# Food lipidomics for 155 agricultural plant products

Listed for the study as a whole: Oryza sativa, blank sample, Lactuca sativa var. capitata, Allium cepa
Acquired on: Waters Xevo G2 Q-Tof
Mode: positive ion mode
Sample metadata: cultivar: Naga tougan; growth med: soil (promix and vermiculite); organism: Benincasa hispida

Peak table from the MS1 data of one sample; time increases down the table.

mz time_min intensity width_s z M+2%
871.5739 10.13 1.1e3 2 1 -
156.1415 10.13 4.9e2 2 - -
900.8418 10.14 4.5e2 3 - -
199.1684 10.14 3.4e2 4 - -
338.3458 10.14 3.2e2 2 - -
149.9315 10.14 1.1e3 17 - -
888.8333 10.14 6.7e2 1 - -
713.9808 10.14 5.0e2 1 - -
1427.9935 10.14 4.2e2 2 - -
689.4898 10.14 3.8e2 4 - -
1036.9303 10.14 3.3e2 2 - -
129.1024 10.15 5.9e2 2 - -
693.4267 10.15 5.2e2 3 - -
781.5649 10.15 4.3e2 2 - -
1222.0573 10.15 3.4e2 3 - -
792.5623 10.15 1.8e3 1 - -
114.0918 10.15 8.2e2 7 - -
690.4996 10.15 6.9e2 5 - -
808.7921 10.15 5.8e2 2 - -
892.5373 10.15 4.9e2 2 - -
780.5519 10.15 4.8e2 2 - -
716.5237 10.15 3.4e2 2 - -
301.2164 10.15 3.2e2 2 - -
984.8945 10.15 8.5e2 5 - -
167.0331 10.15 6.2e2 2 - -
1221.0759 10.15 5.1e2 4 1 -
688.4786 10.15 5.1e2 3 - -
129.1057 10.15 4.7e2 4 - -
1027.9462 10.16 3.8e2 2 - -
872.5791 10.16 8.6e2 8 - -
139.1246 10.16 5.0e2 2 - -
717.4408 10.16 4.1e2 2 - -
128.1097 10.17 9.6e2 2 - -
926.8969 10.17 5.4e2 2 - -
1221.0999 10.18 6.6e2 4 - -
1224.1225 10.18 5.3e2 1 - -
690.5167 10.18 7.8e2 3 - -
780.5463 10.18 4.9e2 2 - -
894.5457 10.19 8.9e2 4 - -
171.1480 10.19 8.7e2 4 - -
926.8528 10.19 6.8e2 2 - -
912.8527 10.19 4.6e2 4 - -
908.8404 10.19 5.6e2 5 - -
907.5145 10.19 4.1e2 4 - -
792.5532 10.19 3.3e2 2 - -
871.5696 10.20 1.2e3 2 - -
688.4920 10.20 9.3e2 5 - -
142.1215 10.20 5.1e2 6 - -
301.2142 10.20 4.2e2 2 - -
149.0225 10.20 7.4e2 11 - -
427.3729 10.20 5.3e2 8 - -
714.5176 10.20 4.4e2 2 - -
890.7957 10.20 3.2e2 1 - -
183.1476 10.21 7.7e2 5 - -
927.8783 10.21 6.9e2 5 - -
913.8630 10.21 3.7e2 4 - -
279.1612 10.22 5.5e2 3 - -
909.8628 10.22 3.9e2 8 - -
710.4748 10.22 3.5e2 3 - -
695.4434 10.22 7.5e2 2 - -
912.8683 10.22 7.0e2 5 - -
537.4380 10.23 6.2e2 2 - -
895.5416 10.23 4.9e2 1 - -
142.1239 10.23 4.7e2 1 - -
156.1382 10.23 4.2e2 2 - -
977.7246 10.23 3.7e2 3 - -
716.7192 10.23 3.4e2 6 - -
111.0895 10.23 6.5e2 3 - -
241.2015 10.23 4.6e2 3 - -
129.1030 10.23 4.2e2 3 - -
712.4860 10.23 3.6e2 3 - -
872.5961 10.25 5.6e2 2 - -
1091.9763 10.25 5.0e2 2 - -
207.1584 10.25 4.1e2 1 - -
887.8385 10.25 1.8e3 3 1 7
1089.9409 10.25 1.0e3 4 1 -
149.0261 10.25 8.1e2 3 - -
155.1102 10.25 5.6e2 2 - -
908.8714 10.25 5.5e2 2 1 -
978.8968 10.25 8.6e2 4 1 -
1018.9205 10.25 6.7e2 5 - -
714.4991 10.25 5.2e2 4 - -
892.5400 10.25 4.1e2 3 - -
716.5133 10.25 3.7e2 4 - -
978.8856 10.26 9.3e2 5 1 -
139.1182 10.26 6.8e2 3 - -
1243.0932 10.26 5.0e2 4 1 -
837.8375 10.26 4.2e2 3 - -
907.5330 10.26 3.7e2 5 - -
301.2159 10.26 5.3e2 2 - -
1067.7514 10.26 3.8e2 2 - -
1017.9095 10.27 6.3e2 4 - -
171.1540 10.27 4.9e2 1 - -
689.4840 10.27 4.5e2 2 - -
887.8520 10.27 1.6e3 3 - -
928.8987 10.27 5.0e2 5 - -
391.2849 10.28 1.8e3 5 - -
188.9599 10.28 8.6e2 3 - -
756.5522 10.28 5.2e2 7 - -
1019.9218 10.28 3.8e2 5 - -
151.1254 10.28 4.5e2 4 - -
712.5029 10.29 4.7e2 3 1 -
155.1224 10.29 3.8e2 2 - -
908.8587 10.29 3.8e2 3 - -
935.8799 10.29 4.5e2 2 - -
893.5422 10.29 9.4e2 15 - -
188.9556 10.29 7.1e2 2 - -
207.1625 10.29 4.2e2 4 - -
301.2207 10.29 3.6e2 3 - -
118.0872 10.29 3.4e2 3 - -
392.2822 10.30 4.7e2 3 - -
171.1477 10.30 6.9e2 5 - -
129.1045 10.30 5.7e2 7 - -
909.5176 10.30 3.3e2 2 - -
183.1493 10.31 8.9e2 15 - -
907.5057 10.31 7.7e2 2 1 -
427.3831 10.31 3.6e2 3 - -
170.1539 10.31 3.5e2 3 - -
156.1404 10.31 5.1e2 1 - -
892.5492 10.31 3.8e2 2 - -
142.1201 10.32 5.2e2 4 - -
894.5330 10.32 4.4e2 2 - -
934.8913 10.32 4.3e2 1 - -
158.1501 10.32 4.2e2 2 - -
695.4722 10.32 3.7e2 2 - -
688.5022 10.32 7.1e2 5 - -
450.3572 10.32 3.3e2 4 - -
129.1091 10.32 3.2e2 3 - -
207.1558 10.32 3.2e2 2 - -
139.1222 10.33 6.0e2 10 - -
758.5705 10.33 5.4e2 5 - -
1050.9438 10.33 4.7e2 2 - -
199.1671 10.33 3.9e2 2 - -
1245.0837 10.33 4.4e2 3 - -
934.8750 10.33 5.1e2 3 - -
338.3423 10.34 4.2e2 2 - -
279.1632 10.34 4.0e2 3 - -
1010.8879 10.34 3.3e2 1 - -
888.8507 10.34 3.2e2 1 - -
536.4416 10.34 7.8e2 2 - -
895.5529 10.34 3.8e2 2 - -
151.1237 10.35 5.9e2 8 - -
536.4368 10.35 9.9e2 14 - -
427.3694 10.35 6.0e2 3 - -
714.5076 10.35 5.0e2 3 - -
934.8906 10.35 4.7e2 2 1 -
114.0918 10.36 7.0e2 8 - -
892.5468 10.36 6.7e2 1 - -
171.1528 10.36 7.7e2 2 - -
786.5832 10.36 6.5e2 2 - -
251.1802 10.36 5.1e2 2 - -
871.5716 10.37 1.4e3 11 1 -
872.5867 10.37 5.9e2 2 - -
894.5444 10.37 5.2e2 5 - -
149.0230 10.37 1.0e3 9 - -
537.4216 10.37 3.2e2 2 - -
1246.0926 10.37 7.9e2 3 - -
147.9318 10.38 1.4e3 27 - -
1245.0905 10.38 6.3e2 2 - -
689.4934 10.38 4.0e2 2 - -
892.5334 10.38 3.3e2 3 - -
1048.9176 10.38 3.3e2 2 - -
938.8861 10.39 4.8e2 4 - -
961.8949 10.39 3.9e2 3 - -
129.1018 10.39 6.2e2 3 - -
1245.0746 10.39 6.0e2 3 - -
758.5612 10.39 3.8e2 8 - -
695.4620 10.39 3.7e2 3 - -
876.8159 10.39 3.4e2 2 - -
391.2846 10.40 1.6e3 8 - -
155.1193 10.40 8.1e2 3 - -
834.8234 10.40 3.2e2 5 - -
979.9142 10.40 4.0e2 4 - -
279.1578 10.40 3.5e2 4 - -
969.9434 10.40 3.5e2 2 - -
960.8981 10.41 8.7e2 4 - -
1246.1128 10.41 6.9e2 2 1 -
137.1050 10.41 3.2e2 4 - -
1048.9007 10.41 5.4e2 2 1 -
427.3827 10.41 4.5e2 2 - -
537.4410 10.41 3.8e2 4 - -
392.2909 10.41 5.4e2 4 - -
1016.7613 10.41 5.0e2 2 - -
170.1556 10.41 3.5e2 2 - -
982.9248 10.41 3.5e2 4 - -
893.5488 10.42 9.4e2 3 - -
171.1497 10.42 5.0e2 9 - -
1042.9445 10.42 3.9e2 6 - -
756.5544 10.42 3.5e2 4 - -
936.8651 10.43 7.7e2 7 1 -
894.5273 10.43 7.5e2 4 - -
932.8178 10.43 5.2e2 5 - -
940.8873 10.44 1.1e3 4 - -
129.1061 10.44 5.3e2 3 - -
983.8856 10.44 3.2e2 6 - -
690.5013 10.45 8.3e2 9 1 -
1043.9611 10.45 4.0e2 3 - -
184.1541 10.45 3.7e2 2 - -
121.1233 10.45 3.5e2 4 - -
688.4915 10.46 9.2e2 9 - -
996.9065 10.46 6.4e2 6 - -
698.6521 10.46 4.1e2 5 1 -
941.9120 10.46 3.7e2 5 - -
997.9141 10.47 7.9e2 5 - -
183.1532 10.47 5.9e2 4 - -
886.8324 10.48 1.0e3 6 1 -
931.8377 10.48 8.2e2 6 - -
301.2145 10.48 5.0e2 6 - -
710.4652 10.48 3.7e2 4 - -
139.1137 10.49 6.0e2 6 - -
151.1253 10.49 4.5e2 6 - -
887.8478 10.50 7.9e2 3 1 -
987.9055 10.50 3.6e2 4 - -
996.9271 10.52 3.5e2 3 - -
893.5368 10.52 6.5e2 7 - -
689.5018 10.53 4.1e2 3 - -
886.8445 10.54 1.3e3 5 - -
716.5169 10.54 5.9e2 2 - -
819.7966 10.54 4.6e2 2 - -
877.8595 10.54 3.8e2 5 - -
970.9249 10.54 3.3e2 2 - -
956.8996 10.54 5.8e2 1 - -
871.5878 10.54 1.1e3 2 - -
1250.1227 10.54 4.2e2 2 - -
688.4969 10.55 7.7e2 3 - -
819.8219 10.55 6.6e2 4 - -
756.5512 10.55 5.7e2 2 - -
914.8743 10.55 3.9e2 2 - -
1018.7350 10.55 3.7e2 1 - -
125.1074 10.55 7.3e2 4 - -
129.1019 10.55 6.6e2 3 - -
392.2886 10.55 5.9e2 4 - -
128.1042 10.56 7.4e2 3 - -
979.8927 10.56 5.2e2 2 - -
892.5220 10.56 4.0e2 5 - -
167.0321 10.56 3.2e2 2 - -
183.1487 10.56 1.1e3 2 - -
819.8078 10.56 8.0e2 2 - -
877.8766 10.56 5.5e2 4 - -
758.5836 10.56 5.3e2 2 - -
915.8812 10.56 3.6e2 2 - -
1219.0430 10.57 5.9e2 3 1 -
663.7063 10.57 4.0e2 1 - -
169.1337 10.58 1.8e3 56 - -
886.8632 10.58 1.2e3 4 1 -
871.5611 10.58 1.2e3 5 - -
927.8813 10.58 1.1e3 2 - -
894.5626 10.58 4.5e2 3 - -
156.1388 10.58 3.8e2 5 - -
1020.9211 10.58 3.6e2 2 - -
170.1539 10.58 3.2e2 3 - -
836.8403 10.59 8.9e2 3 1 -
155.1169 10.59 5.8e2 4 - -
142.1228 10.59 4.2e2 4 - -
714.5161 10.59 4.1e2 4 - -
1250.1435 10.59 3.9e2 4 - -
680.7253 10.59 8.1e2 6 - -
887.8468 10.59 8.1e2 3 - -
688.4724 10.59 3.7e2 3 - -
895.5397 10.59 3.5e2 3 - -
149.0240 10.60 1.0e3 9 - -
979.9138 10.60 1.0e3 5 - -
190.9570 10.60 8.7e2 5 - -
151.1265 10.60 4.7e2 1 - -
713.5035 10.60 4.1e2 3 - -
450.3514 10.60 6.0e2 4 - -
979.9021 10.61 8.3e2 2 - -
680.7376 10.61 6.2e2 3 - -
820.7991 10.61 4.9e2 1 - -
929.9058 10.61 9.8e2 2 - -
155.1196 10.61 7.2e2 6 - -
689.5005 10.61 5.7e2 2 - -
536.4471 10.61 4.6e2 2 - -
151.1245 10.62 6.3e2 7 - -
170.1332 10.62 1.1e3 3 - -
149.9317 10.62 1.0e3 13 - -
688.4974 10.62 6.5e2 2 - -
1012.9366 10.62 3.3e2 3 - -
149.0263 10.63 9.9e2 1 - -
893.5476 10.63 8.0e2 4 - -
279.1569 10.63 7.0e2 2 - -
930.8804 10.63 3.3e2 4 - -
1220.0354 10.64 6.6e2 5 - -
537.4425 10.64 4.9e2 2 - -
953.8852 10.64 3.3e2 2 - -
536.4393 10.64 6.8e2 4 - -
568.4264 10.64 3.3e2 1 - -
907.5227 10.64 3.8e2 2 - -
929.8725 10.65 8.2e2 3 - -
536.4297 10.65 7.0e2 3 - -
872.5854 10.65 6.1e2 2 - -
199.1675 10.65 5.9e2 3 - -
689.4894 10.65 4.1e2 3 - -
1009.9515 10.65 3.9e2 2 - -
1219.0394 10.65 7.6e2 1 - -
139.1239 10.65 6.7e2 11 - -
1271.1207 10.65 5.1e2 5 - -
758.5669 10.65 4.2e2 1 - -
1221.0172 10.65 3.4e2 2 - -
894.5535 10.66 5.1e2 3 - -
142.1243 10.66 3.8e2 3 - -
1008.9353 10.66 1.0e3 4 1 -
1007.9267 10.66 5.9e2 7 - -
158.1573 10.66 5.2e2 3 - -
926.8866 10.66 3.4e2 2 - -
128.1083 10.67 1.4e3 8 - -
188.9546 10.67 8.2e2 3 - -
872.5705 10.67 7.1e2 3 1 -
969.9086 10.67 5.3e2 4 - -
917.8386 10.67 3.6e2 2 - -
955.9321 10.68 1.0e3 2 - -
714.5036 10.68 5.3e2 9 - -
207.1600 10.68 3.9e2 3 - -
1221.0582 10.68 3.8e2 2 - -
1057.7882 10.68 3.6e2 2 - -
125.1104 10.68 6.4e2 2 - -
893.5326 10.68 5.7e2 2 - -
142.1211 10.68 3.9e2 3 - -
165.1376 10.68 3.2e2 1 - -
392.2850 10.69 7.0e2 2 - -
1272.1140 10.69 6.2e2 3 - -
1055.7638 10.69 3.7e2 4 - -
956.9121 10.69 6.8e2 1 - -
712.4913 10.69 4.9e2 9 - -
427.3880 10.69 4.0e2 1 - -
758.5710 10.69 3.8e2 2 - -
940.9028 10.70 8.2e2 2 - -
968.8814 10.70 8.0e2 3 - -
158.1521 10.70 4.7e2 3 - -
688.4807 10.70 6.9e2 2 - -
690.5049 10.71 8.4e2 5 - -
716.5173 10.71 5.3e2 3 - -
301.2145 10.71 4.9e2 4 - -
872.5857 10.71 9.9e2 3 - -
956.9403 10.71 7.1e2 2 - -
1029.9639 10.71 4.0e2 3 - -
953.8991 10.72 1.5e3 3 - -
149.0232 10.72 1.0e3 3 - -
188.9591 10.72 9.5e2 3 - -
915.8700 10.72 8.0e2 2 - -
129.0984 10.72 6.7e2 2 - -
864.8557 10.72 3.2e2 2 - -
536.4425 10.72 9.0e2 3 - -
392.2924 10.72 5.2e2 1 - -
865.8567 10.72 4.5e2 2 - -
982.8978 10.72 3.5e2 3 - -
956.9238 10.72 6.0e2 3 1 -
936.9022 10.72 5.9e2 7 - -
199.1675 10.72 4.7e2 2 - -
969.9228 10.72 3.5e2 2 - -
893.5445 10.73 1.2e3 2 - -
125.1074 10.73 5.8e2 5 - -
939.8936 10.73 4.1e2 1 - -
916.8923 10.73 5.0e2 2 - -
895.5463 10.73 4.2e2 4 - -
157.1302 10.73 3.2e2 2 - -
689.5031 10.73 3.2e2 2 - -
125.1098 10.74 4.6e2 2 - -
151.1217 10.74 5.4e2 4 - -
980.9215 10.74 3.9e2 1 - -
953.8922 10.75 8.7e2 3 - -
894.5550 10.75 4.8e2 1 - -
907.5125 10.75 4.8e2 2 - -
892.5258 10.75 3.8e2 2 - -
864.8494 10.75 1.0e3 2 - -
872.5842 10.75 7.2e2 5 - -
689.4908 10.75 4.0e2 1 - -
338.3441 10.75 3.9e2 2 - -
536.4332 10.76 1.1e3 5 - -
915.8878 10.76 7.6e2 7 - -
893.5359 10.76 1.0e3 9 - -
917.8304 10.76 5.7e2 3 - -
756.5539 10.76 5.3e2 4 - -
895.5324 10.76 4.6e2 3 - -
1128.0602 10.76 4.9e2 3 - -
188.9572 10.77 8.5e2 4 - -
392.2854 10.77 6.5e2 2 - -
536.4420 10.77 6.2e2 4 - -
954.8975 10.77 5.1e2 3 - -
695.4624 10.77 4.3e2 5 - -
1127.0547 10.77 3.8e2 4 - -
978.8836 10.77 3.4e2 3 - -
691.5150 10.77 4.5e2 5 - -
713.4887 10.78 5.2e2 2 - -
1273.1142 10.78 8.4e2 3 - -
1274.1337 10.78 6.9e2 4 1 -
714.5151 10.78 5.4e2 1 - -
979.8670 10.79 3.7e2 3 - -
756.5398 10.79 4.3e2 3 - -
912.8586 10.80 1.2e3 1 - -
151.1244 10.80 5.5e2 3 - -
537.4468 10.80 4.5e2 3 - -
956.9281 10.80 4.3e2 3 - -
167.0337 10.80 3.7e2 7 - -
128.1086 10.80 9.5e2 7 - -
914.8652 10.80 8.6e2 2 - -
392.2915 10.80 5.0e2 4 - -
251.1848 10.80 3.2e2 3 - -
871.5728 10.80 1.3e3 5 - -
712.4944 10.80 4.5e2 3 - -
